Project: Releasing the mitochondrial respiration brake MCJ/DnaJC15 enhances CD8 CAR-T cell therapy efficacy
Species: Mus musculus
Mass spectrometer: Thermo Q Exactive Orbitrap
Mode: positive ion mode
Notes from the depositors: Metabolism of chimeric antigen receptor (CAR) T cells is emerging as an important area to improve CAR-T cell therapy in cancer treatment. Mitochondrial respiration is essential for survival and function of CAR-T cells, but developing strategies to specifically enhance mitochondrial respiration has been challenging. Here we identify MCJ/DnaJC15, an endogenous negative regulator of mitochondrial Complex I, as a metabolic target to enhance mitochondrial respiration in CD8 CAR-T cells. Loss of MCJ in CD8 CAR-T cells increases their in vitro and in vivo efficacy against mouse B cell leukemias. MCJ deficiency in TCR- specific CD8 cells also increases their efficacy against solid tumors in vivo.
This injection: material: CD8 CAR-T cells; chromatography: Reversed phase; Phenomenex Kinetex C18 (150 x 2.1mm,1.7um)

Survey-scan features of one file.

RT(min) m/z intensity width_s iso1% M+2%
2.15 421.317 4.0e6 3 23 3
2.15 158.154 1.8e6 3 11 -
2.16 376.260 5.5e6 3 21 2
2.16 398.241 3.1e6 3 23 3
2.16 110.020 3.1e6 2 - -
2.18 304.300 6.8e6 3 23 2
2.20 412.321 2.3e6 3 30 -
2.24 110.020 4.5e6 3 - -
2.27 195.102 2.0e6 2 11 -
2.28 81.045 2.1e6 17 - -
2.29 110.020 6.5e6 1 - -
2.29 89.507 2.5e6 2 - -
2.29 83.061 1.7e6 1 - -
2.31 110.020 6.5e6 5 - -
2.31 298.347 4.7e6 4 20 2
2.33 110.020 6.5e6 5 0 -
2.38 81.045 1.9e6 4 - -
2.39 399.251 2.1e7 2 20 3
2.39 421.233 5.5e6 2 21 3
2.39 444.309 4.3e6 2 22 3
2.39 81.045 2.2e6 2 - -
2.40 110.020 4.3e6 4 - -
2.40 400.306 1.2e6 2 22 3
2.40 74.096 1.5e6 18 - -
2.42 81.045 2.1e6 4 - -
2.44 402.358 1.6e6 5 24 4
2.45 110.020 3.1e6 2 - -
2.46 81.045 2.3e6 4 - -
2.49 332.331 2.8e6 5 26 3
2.52 81.045 2.2e6 2 - -
2.55 110.020 2.4e6 2 - -
2.61 110.020 2.7e6 5 - -
2.62 81.045 2.3e6 4 - -
2.64 326.378 2.9e6 5 23 3
2.64 644.495 1.4e6 3 37 8
2.64 600.469 2.2e6 2 34 7
2.64 74.096 1.5e6 13 3 -
2.65 81.045 2.4e6 2 - -
2.65 556.442 2.3e6 3 30 6
2.67 512.416 2.0e6 3 29 5
2.67 468.390 1.8e6 3 26 5
2.69 74.096 1.4e6 2 - -
2.71 74.096 1.3e6 1 - -
2.74 81.045 2.1e6 3 - -
2.74 74.096 1.3e6 4 - -
2.77 81.045 2.3e6 3 - -
2.78 74.096 1.3e6 2 - -
2.79 81.045 1.9e6 2 - -
2.82 74.096 1.3e6 3 - -
2.83 81.045 2.0e6 1 - -
2.84 81.045 1.8e6 1 - -
2.88 81.045 2.2e6 4 - -
2.90 74.096 1.3e6 5 - -
2.99 81.045 2.3e6 4 - -
3.00 628.500 1.2e6 3 - -
3.01 584.474 1.3e6 3 33 7
3.03 81.045 2.4e6 2 3 -
3.04 81.045 2.0e6 1 4 -
3.04 74.096 1.1e6 2 - -
3.11 81.045 1.9e6 4 - -
3.12 81.045 2.2e6 3 - -
3.16 81.045 1.7e6 2 - -
3.19 81.045 2.1e6 2 - -
3.22 81.045 2.3e6 4 - -
3.24 598.489 1.1e6 4 33 7
3.27 81.045 1.9e6 1 - -
3.29 81.045 2.2e6 4 - -
3.30 81.045 2.1e6 2 - -
3.30 85.076 1.2e6 2 2 -
3.34 81.045 1.8e6 2 - -
3.35 81.045 1.9e6 1 - -
3.37 81.045 1.8e6 1 - -
3.38 81.045 1.9e6 1 - -
3.40 81.045 1.8e6 3 - -
3.44 81.045 1.7e6 2 - -
3.45 81.045 2.0e6 2 - -
3.48 144.982 1.2e6 46 - -
3.52 81.045 1.9e6 4 - -
3.53 81.045 1.8e6 1 - -
3.56 81.045 2.0e6 2 - -
3.59 81.045 1.7e6 1 - -
3.59 81.045 2.0e6 4 - -
3.61 81.045 1.8e6 2 - -
3.61 144.982 1.2e6 6 - -
3.67 81.045 2.1e6 3 - -
3.69 144.982 1.3e6 5 - -
3.74 144.982 2.0e6 1 - -
3.74 74.096 1.4e6 1 - -
3.75 81.045 2.1e6 3 - -
3.77 226.951 3.5e6 1 3 -
3.77 74.096 2.6e6 2 3 -
3.77 102.128 2.2e6 2 7 -
3.77 90.977 1.5e6 1 - -
3.77 780.552 5.6e6 2 52 -
3.77 782.570 4.8e6 2 52 -
3.77 144.982 4.8e6 2 5 55
3.77 808.586 2.0e6 3 58 20
3.77 786.602 1.4e6 4 46 15
3.78 758.570 2.0e7 4 47 12
3.78 732.555 3.3e6 4 43 -
3.78 784.586 2.9e6 4 44 -
3.78 118.086 1.3e6 1 - -
3.78 703.575 1.3e6 5 47 8
3.78 130.159 1.2e6 2 - -
3.78 145.170 2.5e6 1 - -
3.79 223.988 2.9e6 4 - -
3.79 99.512 2.6e7 1 - -
3.79 143.959 4.5e6 1 - -
3.79 73.532 3.6e6 2 - -
3.79 92.504 1.6e6 2 - -
3.79 111.020 2.3e8 2 0 6
3.79 112.018 9.6e7 2 0 4
3.79 184.986 4.9e7 2 5 38
3.79 90.507 4.1e7 1 - -
3.79 131.534 3.2e7 2 - -
3.79 111.522 2.1e7 2 1 5
3.79 139.988 1.9e7 2 4 46
3.79 98.512 1.7e7 1 - -
3.79 81.521 1.6e7 1 - -
3.79 91.505 1.6e7 2 - -
3.79 94.045 1.5e7 2 - -
3.79 207.018 1.4e7 2 7 36
3.79 132.531 1.2e7 2 - -
3.79 100.510 9.5e6 2 - -
3.79 111.519 8.8e6 2 - -
3.79 112.520 8.1e6 2 - -
3.79 113.964 6.2e6 1 - -
3.79 165.991 6.0e6 2 5 34
3.79 156.991 5.2e6 2 3 40
3.79 122.547 5.1e6 1 - -
3.79 140.996 5.0e6 2 - -
3.79 109.023 4.0e6 1 - -
3.79 115.964 3.9e6 3 - -
3.79 132.035 3.6e6 2 - -
3.79 163.991 3.3e6 1 - -
3.79 226.012 3.1e6 2 7 41
3.79 188.979 2.7e6 2 - -
3.79 82.537 2.5e6 2 - -
3.79 151.035 2.2e6 2 12 15
3.79 142.991 2.1e6 2 - -
3.79 184.002 2.0e6 2 - -
3.79 185.983 1.9e6 1 12 56
3.79 91.009 1.7e6 2 - -
3.79 145.954 1.6e6 2 - -
3.79 133.530 1.5e6 2 - -
3.79 143.981 1.5e6 1 - -
3.79 117.960 1.5e6 3 - -
3.79 133.033 1.4e6 2 - -
3.79 91.006 1.4e6 2 - -
3.79 95.044 1.4e6 2 - -
3.79 119.528 1.4e6 2 - -
3.79 181.014 1.4e6 2 - -
3.79 101.509 1.4e6 2 - -
3.79 289.889 1.3e6 1 - -
3.79 94.546 1.3e6 2 - -
3.79 400.764 1.3e6 2 58 -
3.79 100.014 1.3e6 2 - -
3.79 330.916 1.2e6 2 - -
3.80 110.020 8.5e7 1 0 1
3.80 89.507 4.1e7 2 - -
3.80 182.985 2.4e7 2 6 1
3.80 167.013 7.2e6 2 5 -
3.80 125.986 6.7e6 2 - -
3.80 109.522 6.5e6 2 - -
3.80 89.008 4.2e6 2 - -
3.80 102.536 4.0e6 2 - -
3.80 181.988 1.9e6 2 10 68
3.80 410.762 1.6e6 2 45 -
3.80 98.014 1.4e6 2 - -
3.80 110.542 1.2e6 2 - -
3.80 89.507 4.4e7 1 - -
3.80 102.034 4.0e7 1 - -
3.80 99.512 2.2e7 2 - -
3.80 90.526 1.1e7 2 - -
3.80 141.959 9.6e6 3 3 -
3.80 110.522 7.1e6 7 5 54
3.80 406.748 6.6e6 3 58 -
3.80 398.762 5.8e6 2 48 -
3.80 205.017 2.8e6 4 - -
3.80 130.522 2.7e6 3 - -
3.80 90.009 2.4e6 8 - -
3.80 88.509 2.3e6 3 - -
3.80 110.521 2.0e6 6 - -
3.80 118.528 2.0e6 3 - -
3.80 180.990 1.3e6 3 - -
3.80 393.740 1.2e6 3 43 -
3.81 154.990 1.4e7 7 5 -
3.81 195.993 2.1e6 4 - -
3.81 418.748 1.8e6 3 44 -
3.81 119.014 1.6e6 5 - -
3.81 202.078 1.3e6 70 - -
3.81 343.286 1.3e6 4 47 -
3.81 68.994 1.2e6 5 - -
3.81 110.020 8.5e7 1 - -
3.81 102.034 3.9e7 2 - -
3.81 90.507 2.2e7 2 - -
3.81 130.533 3.0e6 2 - -
3.82 113.964 8.1e6 2 2 -
3.82 116.524 2.0e6 1 - -
3.82 149.988 2.0e6 2 - -
